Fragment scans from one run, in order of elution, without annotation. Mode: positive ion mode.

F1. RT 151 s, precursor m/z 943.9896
332.923|64
386.970|71
389.680|33
404.489|81
423.886|56
424.476|54
429.865|41
434.010|43
442.484|79
480.469|69
489.499|41
498.990|64
499.523|31
499.773|43
532.952|34
570.824|51
624.439|30
650.966|39
665.899|31
678.650|54
708.657|27
744.130|43
757.042|100
814.594|44
888.062|73
904.023|50
926.445|36
928.567|69

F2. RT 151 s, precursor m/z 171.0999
116.935|100
135.938|48
160.374|5

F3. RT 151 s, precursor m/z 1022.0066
154.060|5
435.803|45
560.820|27
580.834|44
621.910|29
725.286|15
738.045|31
738.283|35
779.050|36
888.964|21
913.632|44
930.023|33
943.978|100
944.019|44
944.085|10
944.993|52
945.718|16
946.012|16
947.237|13
1001.953|19
1008.977|29

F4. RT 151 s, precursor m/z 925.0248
175.988|3
245.907|2
249.927|2
250.907|2
256.968|2
299.928|4
301.707|2
319.932|3
321.929|2
344.933|2
411.936|2
431.945|5
433.944|3
451.945|2
452.945|2
454.972|2
565.966|3
566.929|2
677.978|9
717.082|2
789.990|18
790.983|3
791.002|2
791.999|3
922.009|100
922.238|3
923.013|38
925.012|2

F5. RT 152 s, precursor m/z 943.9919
193.104|2
288.886|16
339.983|26
392.025|9
395.473|25
405.859|14
406.412|5
443.318|4
478.857|9
498.488|23
498.985|15
507.486|7
518.921|15
569.726|12
602.689|15
636.674|14
677.972|18
707.425|9
754.749|15
790.004|9
795.457|15
797.254|14
896.022|16
901.998|14
903.024|14
927.627|5
938.510|12
943.987|100

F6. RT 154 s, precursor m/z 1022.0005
171.067|35
222.043|24
363.061|5
588.801|27
676.749|10
703.904|22
777.906|26
834.587|22
838.461|11
943.975|100
944.929|34
945.002|35
946.019|33
949.763|20

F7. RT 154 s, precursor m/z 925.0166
175.986|3
249.925|2
250.910|2
256.958|2
315.942|1
319.935|2
330.967|2
339.941|2
341.938|2
342.916|2
411.819|2
419.370|2
433.946|2
453.957|2
471.957|2
565.969|6
566.926|2
657.970|2
677.977|8
678.981|3
789.989|11
790.997|2
906.790|2
922.008|100
922.144|2
923.011|35
923.166|2
925.027|3

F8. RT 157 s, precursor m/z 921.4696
229.926|9
248.917|10
250.914|14
251.968|11
318.235|10
321.933|25
339.942|8
341.935|12
398.964|8
413.951|11
433.942|21
451.966|14
453.953|23
473.955|9
474.944|8
545.954|11
563.976|14
565.960|30
566.966|10
657.976|8
675.995|9
677.978|78
678.980|16
706.510|9
769.963|10
789.994|100
790.988|18
855.409|8

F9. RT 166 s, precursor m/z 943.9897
207.106|27
284.945|21
326.828|19
375.440|28
386.469|34
431.145|26
451.502|19
457.106|19
474.897|20
489.895|19
497.848|24
507.998|26
509.897|20
566.803|18
570.710|15
582.808|23
635.740|10
651.291|18
662.785|20
691.811|15
693.786|13
744.059|15
746.700|17
758.730|17
789.993|25
833.672|13
924.006|15
943.990|100

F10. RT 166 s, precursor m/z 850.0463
133.989|23
247.934|10
261.818|19
348.997|17
388.941|20
409.000|15
410.975|18
423.292|16
431.943|16
471.974|11
510.774|22
551.798|20
563.997|21
572.709|14
613.225|14
615.149|15
656.676|13
664.805|16
675.980|23
693.985|14
694.714|22
695.953|14
699.828|12
734.077|16
807.998|100
808.132|11
808.983|35
850.044|20

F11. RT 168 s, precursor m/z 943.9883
143.945|19
173.998|17
247.045|7
339.983|11
395.984|26
442.463|27
449.939|23
450.484|8
474.854|12
474.884|28
507.491|8
509.785|12
577.028|18
598.183|20
609.731|17
621.896|7
671.865|8
704.839|8
717.167|18
756.396|3
829.511|19
923.026|9
928.410|5
940.114|17
943.981|100

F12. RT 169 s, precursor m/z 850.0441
125.991|23
165.047|26
230.921|29
247.931|16
303.026|21
348.971|24
431.203|30
431.960|43
437.250|18
460.991|24
507.850|23
523.943|18
543.957|23
549.775|19
556.173|19
564.990|19
583.971|22
620.829|16
633.234|25
646.738|23
675.988|28
683.705|20
693.922|43
694.971|16
761.891|25
781.312|21
808.007|100
809.003|36

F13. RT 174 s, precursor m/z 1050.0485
114.105|100
129.045|48
367.408|41
417.156|44
482.881|42
512.868|44
549.934|61
550.107|41
588.482|35
619.011|21
622.902|5
758.818|29
791.690|35
836.894|40
1005.984|37
1006.963|35
1031.943|37

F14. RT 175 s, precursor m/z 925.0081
186.037|1
229.919|2
245.940|2
249.947|1
275.291|1
299.912|1
321.931|2
339.940|2
341.934|2
370.975|3
433.947|1
453.957|2
454.936|2
560.519|1
565.961|3
566.946|2
677.975|11
678.967|2
679.049|2
698.981|1
769.978|1
789.990|9
790.988|3
893.611|1
920.576|2
922.008|100
923.012|23
923.209|2

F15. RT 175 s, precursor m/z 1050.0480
102.031|17
107.967|31
129.057|100
209.088|26
280.691|4
522.955|30
526.493|24
576.932|24
582.832|24
582.866|10
601.473|14
619.952|28
653.355|24
687.771|22
712.038|26
727.786|17
769.950|19
782.270|31
800.377|20
846.010|21
943.969|24
965.747|33
1005.914|26
1005.984|21
1024.998|16

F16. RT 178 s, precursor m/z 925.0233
161.037|2
238.999|2
247.930|2
250.916|2
291.940|2
321.931|2
342.913|2
429.362|2
433.940|2
451.950|2
453.948|2
454.932|3
545.970|3
546.965|2
565.962|5
566.955|3
584.977|2
655.953|2
675.988|3
677.976|11
678.977|4
698.049|2
769.990|2
789.989|9
791.004|5
922.011|100
923.015|34
925.033|3

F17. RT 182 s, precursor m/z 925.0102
227.934|2
237.945|2
247.933|2
250.909|2
320.920|2
321.927|3
324.931|2
339.941|2
431.937|2
433.956|2
451.957|2
453.945|3
454.941|2
545.954|3
563.962|2
565.968|6
566.963|3
675.983|3
677.975|8
697.982|2
769.945|2
789.721|2
789.988|11
791.008|5
922.010|100
922.183|2
923.012|35
925.013|2

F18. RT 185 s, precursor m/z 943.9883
175.031|27
374.878|29
390.934|26
397.312|12
451.490|26
452.797|31
480.479|29
499.502|27
507.505|22
591.818|36
637.805|14
677.977|21
692.686|20
694.709|14
698.833|14
703.044|12
732.008|14
735.739|18
763.749|17
788.232|18
837.723|15
851.019|16
901.972|14
902.976|18
905.628|18
908.524|15
943.978|42
943.995|100

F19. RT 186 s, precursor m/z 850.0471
134.998|15
226.949|18
231.118|21
234.967|14
253.050|16
310.879|15
333.951|24
349.079|16
361.012|14
387.938|16
408.924|21
449.960|15
523.977|15
533.228|13
557.827|16
563.983|14
608.940|17
643.806|21
675.978|17
693.985|13
708.675|15
753.607|15
770.740|13
774.651|14
807.992|100
809.008|33
809.995|14
816.357|14

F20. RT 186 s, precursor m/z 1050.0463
126.047|33
127.074|44
129.052|100
136.922|17
153.002|38
432.059|25
533.048|49
582.755|19
611.467|4
639.777|30
640.779|23
644.730|21
682.675|29
702.189|13
718.821|10
739.739|30
782.816|30
793.589|24
842.745|23
877.118|18
877.843|7
880.516|15
943.981|30
1005.939|19

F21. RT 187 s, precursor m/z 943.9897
171.096|26
360.985|11
366.844|18
392.057|43
429.923|8
443.008|24
451.485|42
452.484|27
549.729|37
640.235|23
657.968|34
667.796|45
722.775|14
753.203|16
767.969|15
769.950|15
801.627|16
838.911|10
841.218|27
867.243|32
869.654|30
882.745|26
897.357|27
943.983|100

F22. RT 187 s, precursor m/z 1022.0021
101.008|44
158.996|17
317.792|27
342.137|20
354.930|27
440.657|40
442.209|49
517.213|29
585.791|20
637.765|18
774.596|22
776.836|27
776.874|14
822.647|19
823.875|25
841.836|17
846.856|23
856.952|26
916.212|38
922.990|16
943.996|100
944.116|27
944.978|30
945.988|21
964.418|31

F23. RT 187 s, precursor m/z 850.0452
223.931|21
254.975|17
255.936|19
315.023|21
345.951|23
350.870|16
359.950|21
413.266|24
470.833|18
472.935|24
482.759|24
501.002|12
502.803|19
503.844|14
543.960|19
564.910|21
577.707|18
613.698|28
615.954|16
635.987|12
639.556|19
674.933|21
675.985|15
693.959|17
807.991|100
808.990|17
809.038|19
810.010|18

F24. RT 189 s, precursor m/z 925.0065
182.969|2
209.819|2
247.934|3
250.915|4
341.939|3
411.946|2
413.939|2
433.935|2
434.304|1
451.951|4
453.945|2
482.999|2
545.963|3
565.966|5
566.946|3
575.146|2
635.972|2
655.992|1
675.972|2
677.976|11
789.991|12
790.989|2
808.014|2
920.821|2
922.010|100
922.151|2
923.016|36
923.126|2

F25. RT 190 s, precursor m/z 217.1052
132.904|12
134.067|30
139.891|28
143.077|36
157.091|23
167.921|30
172.100|100
176.935|29
188.103|19

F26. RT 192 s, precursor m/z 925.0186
167.942|2
247.930|2
321.929|3
352.987|1
413.938|3
421.092|1
433.948|1
453.953|2
545.958|1
546.969|2
548.078|1
563.962|2
565.962|6
566.960|2
574.997|2
657.962|2
677.976|8
678.965|2
789.993|15
790.994|2
791.001|4
792.012|2
808.020|2
921.733|2
922.008|100
922.718|2
923.012|32
925.010|1

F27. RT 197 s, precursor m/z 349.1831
134.938|24
145.024|27
177.059|20
181.084|22
219.922|31
282.337|23
347.307|16
349.184|100

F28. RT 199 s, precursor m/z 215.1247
117.934|45
118.835|5
137.967|40
140.851|40
144.105|17
155.924|50
158.056|44
160.074|9
169.087|14
170.061|37
173.089|42
174.100|35
177.036|13
185.078|29
187.812|35
188.113|100
200.134|32

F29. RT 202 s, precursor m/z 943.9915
107.969|23
142.937|32
251.125|25
309.137|25
320.907|23
349.834|38
368.936|35
389.959|24
391.084|23
408.956|37
433.848|21
442.501|25
480.473|29
482.811|22
498.492|24
507.491|23
550.709|23
630.028|39
638.740|22
697.808|23
724.242|37
728.888|21
729.070|20
786.998|29
881.704|23
903.054|29
924.103|25
943.993|100

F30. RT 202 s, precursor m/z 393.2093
109.024|15
149.024|26
187.948|9
193.049|11
245.945|9
278.122|9
286.843|16
307.198|11
322.907|3
340.868|8
389.083|3
391.233|8
393.210|100

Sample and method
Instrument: maXis
Method: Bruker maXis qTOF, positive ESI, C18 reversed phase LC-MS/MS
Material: natural product library compound MLS000697730
Run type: standard
Title: NIH Natural Products Library
